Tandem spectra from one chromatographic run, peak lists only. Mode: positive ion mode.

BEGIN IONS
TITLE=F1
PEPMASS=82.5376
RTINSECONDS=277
55.0549 22
56.9655 88
68.9966 20
71.0301 27
71.0338 100
END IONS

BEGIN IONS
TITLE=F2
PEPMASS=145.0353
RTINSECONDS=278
60.9871 5
78.9975 7
97.0079 11
104.0088 4
121.9664 4
122.0193 100
145.0351 11
END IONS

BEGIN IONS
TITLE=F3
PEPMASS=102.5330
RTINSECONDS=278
56.9655 100
70.0130 12
79.0183 44
88.0236 19
END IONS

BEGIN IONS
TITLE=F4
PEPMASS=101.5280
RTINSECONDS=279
56.9655 100
70.0131 16
79.0183 50
88.0235 17
END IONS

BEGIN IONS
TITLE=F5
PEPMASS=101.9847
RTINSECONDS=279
56.9655 100
70.0131 15
79.0184 49
88.0235 23
END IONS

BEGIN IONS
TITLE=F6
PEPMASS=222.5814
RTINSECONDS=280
54.0345 9
56.9655 25
84.9964 4
97.9918 3
103.0069 13
121.0172 5
125.9863 3
158.9695 6
163.0176 6
170.0121 5
171.9913 4
174.9848 4
176.9804 100
181.9857 8
182.0114 3
184.0279 8
188.0229 14
194.9912 14
199.9964 70
202.0387 18
END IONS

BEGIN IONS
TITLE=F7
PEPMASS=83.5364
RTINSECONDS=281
56.0501 100
61.1977 20
61.5066 19
END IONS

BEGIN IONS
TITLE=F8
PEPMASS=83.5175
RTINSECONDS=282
56.0502 100
71.5830 89
END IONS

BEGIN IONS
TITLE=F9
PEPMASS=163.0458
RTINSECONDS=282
80.9455 8
84.9601 4
105.0340 5
116.9663 13
122.0192 8
138.0340 6
139.9820 20
140.0297 100
163.0457 52
END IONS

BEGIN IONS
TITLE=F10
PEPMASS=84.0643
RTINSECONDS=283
56.0502 100
57.0704 5
END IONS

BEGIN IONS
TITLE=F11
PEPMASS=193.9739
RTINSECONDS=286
58.0658 24
107.0493 18
135.0440 100
END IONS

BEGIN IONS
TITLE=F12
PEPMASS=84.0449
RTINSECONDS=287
56.0501 20
84.0448 100
END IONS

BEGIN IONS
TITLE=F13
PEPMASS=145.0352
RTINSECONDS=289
60.9871 5
78.9975 7
97.0079 11
104.0089 4
121.9661 5
122.0192 100
145.0350 11
END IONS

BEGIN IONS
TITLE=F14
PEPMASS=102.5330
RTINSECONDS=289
56.9655 100
70.0130 14
79.0183 40
88.0235 24
END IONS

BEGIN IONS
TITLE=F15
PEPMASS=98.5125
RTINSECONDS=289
56.9655 100
END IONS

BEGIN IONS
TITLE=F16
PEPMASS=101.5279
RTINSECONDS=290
56.9655 100
70.0131 16
79.0183 50
88.0235 17
END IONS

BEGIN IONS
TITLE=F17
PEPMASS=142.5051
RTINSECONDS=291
50.9120 4
55.0547 5
56.9432 5
60.9583 23
72.9376 7
78.9976 9
97.0078 29
97.0764 4
102.0132 8
113.9638 5
120.0237 100
END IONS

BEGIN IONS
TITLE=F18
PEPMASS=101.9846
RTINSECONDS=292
56.9655 100
70.0131 12
79.0183 49
88.0235 24
END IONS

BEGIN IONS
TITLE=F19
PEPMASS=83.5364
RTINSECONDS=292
56.0502 34
70.0353 100
END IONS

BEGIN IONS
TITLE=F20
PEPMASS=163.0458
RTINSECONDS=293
80.9454 6
84.9601 4
105.0335 5
116.9662 13
122.0192 7
138.0340 7
139.9819 21
140.0296 100
163.0456 53
END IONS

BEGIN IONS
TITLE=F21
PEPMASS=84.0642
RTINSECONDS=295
56.0502 100
57.8998 4
END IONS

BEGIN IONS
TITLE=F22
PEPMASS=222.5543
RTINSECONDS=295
56.9655 8
158.9693 6
174.9850 6
176.9804 100
181.9856 7
194.9911 13
199.9964 73
END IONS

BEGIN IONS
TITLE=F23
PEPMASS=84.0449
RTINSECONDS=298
56.0502 22
68.0694 1
84.0449 100
END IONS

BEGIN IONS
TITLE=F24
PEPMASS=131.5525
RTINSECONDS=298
60.9872 4
78.9976 6
80.9932 5
86.0968 31
97.0079 14
99.0036 55
104.0089 4
122.0193 100
END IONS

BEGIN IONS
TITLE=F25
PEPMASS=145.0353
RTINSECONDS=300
60.9871 5
78.9975 7
97.0079 11
104.0088 4
121.9662 5
122.0193 100
145.0351 12
END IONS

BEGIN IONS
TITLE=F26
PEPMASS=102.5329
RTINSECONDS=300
56.9655 100
70.0132 10
79.0184 42
88.0235 24
END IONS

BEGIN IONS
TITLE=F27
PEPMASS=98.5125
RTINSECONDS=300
56.9655 100
END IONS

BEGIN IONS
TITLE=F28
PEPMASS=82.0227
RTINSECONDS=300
56.9655 100
69.9927 15
69.9967 11
END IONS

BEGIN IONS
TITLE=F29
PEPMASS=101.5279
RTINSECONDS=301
56.9655 100
70.0131 16
79.0183 48
88.0235 16
END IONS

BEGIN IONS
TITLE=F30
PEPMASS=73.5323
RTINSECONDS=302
55.0549 66
56.0502 100
57.0343 48
END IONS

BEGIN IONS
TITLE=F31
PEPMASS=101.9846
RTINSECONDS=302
56.9655 100
70.0131 12
79.0184 46
88.0235 25
END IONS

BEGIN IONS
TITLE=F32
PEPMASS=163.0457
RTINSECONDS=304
80.9453 7
84.9600 7
105.0335 6
116.9663 11
122.0193 6
138.0343 7
139.9820 21
140.0297 100
163.0457 55
END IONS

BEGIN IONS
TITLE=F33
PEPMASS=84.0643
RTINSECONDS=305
50.0793 4
56.0502 100
END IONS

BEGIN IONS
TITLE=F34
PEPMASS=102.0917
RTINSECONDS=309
56.9655 100
70.0132 11
79.0183 45
88.0235 21
END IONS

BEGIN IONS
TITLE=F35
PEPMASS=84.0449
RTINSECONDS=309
56.0502 23
84.0449 100
END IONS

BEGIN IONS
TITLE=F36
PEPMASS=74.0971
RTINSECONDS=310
56.0502 18
57.0342 12
57.0705 3
74.0970 100
END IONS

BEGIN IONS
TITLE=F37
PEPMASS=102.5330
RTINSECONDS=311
56.9655 100
70.0130 11
79.0183 31
88.0235 23
END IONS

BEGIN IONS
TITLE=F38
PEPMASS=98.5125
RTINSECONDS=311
56.9655 100
END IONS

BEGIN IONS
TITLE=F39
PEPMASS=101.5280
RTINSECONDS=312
56.9655 100
70.0131 16
79.0183 49
88.0235 16
END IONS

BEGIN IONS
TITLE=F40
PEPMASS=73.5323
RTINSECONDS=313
56.0502 100
56.1816 13
57.0342 57
66.6483 16
END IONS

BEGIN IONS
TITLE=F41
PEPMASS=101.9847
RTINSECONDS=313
56.9655 100
70.0131 12
79.0184 46
88.0236 25
END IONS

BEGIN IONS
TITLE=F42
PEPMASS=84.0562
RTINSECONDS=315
51.8970 3
56.0502 69
60.0343 3
71.0701 4
84.0559 100
END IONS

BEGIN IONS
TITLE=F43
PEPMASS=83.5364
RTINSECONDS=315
56.0502 100
64.0386 17
71.5825 32
74.3731 21
79.4381 18
END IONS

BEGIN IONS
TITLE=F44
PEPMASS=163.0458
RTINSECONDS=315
80.9456 7
84.9601 4
105.0339 4
116.9661 10
122.0194 6
138.0342 8
139.9820 23
140.0297 100
163.0457 56
END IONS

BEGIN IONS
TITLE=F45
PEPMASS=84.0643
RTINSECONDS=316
56.0502 100
61.0602 4
END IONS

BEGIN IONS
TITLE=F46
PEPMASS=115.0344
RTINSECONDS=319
69.0705 100
70.0657 61
73.0427 18
END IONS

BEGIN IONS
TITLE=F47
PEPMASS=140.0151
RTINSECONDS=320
56.9655 31
74.0970 100
114.0889 8
116.9721 11
END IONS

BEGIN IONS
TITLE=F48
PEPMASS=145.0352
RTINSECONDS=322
60.9872 4
62.9297 3
78.9975 7
97.0079 13
121.9663 8
122.0193 100
145.0351 16
END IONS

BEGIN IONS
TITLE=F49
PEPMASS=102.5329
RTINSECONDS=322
56.9655 100
70.0131 15
79.0184 30
88.0236 21
END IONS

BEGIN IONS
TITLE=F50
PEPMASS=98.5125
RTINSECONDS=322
56.9655 100
END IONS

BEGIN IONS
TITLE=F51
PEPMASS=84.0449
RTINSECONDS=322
51.0286 1
56.0502 23
84.0448 100
END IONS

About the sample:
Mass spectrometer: Q Exactive Plus
Preparation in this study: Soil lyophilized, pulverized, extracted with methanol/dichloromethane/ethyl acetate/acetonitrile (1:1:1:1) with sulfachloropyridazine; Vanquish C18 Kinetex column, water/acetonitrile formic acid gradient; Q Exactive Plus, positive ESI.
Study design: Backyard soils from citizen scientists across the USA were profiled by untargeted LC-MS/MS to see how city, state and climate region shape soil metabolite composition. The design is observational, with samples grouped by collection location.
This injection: material: backyard soil; extract: methanol/dichloromethane/ethyl acetate/acetonitrile 1:1:1:1; setting: city: Collegeville; state: PA; method: C18 reverse phase, positive mode, Q Exactive Plus
Title: Universtiy of Oklahoma USA soils 2019
Keywords: soil, citizen science
MassIVE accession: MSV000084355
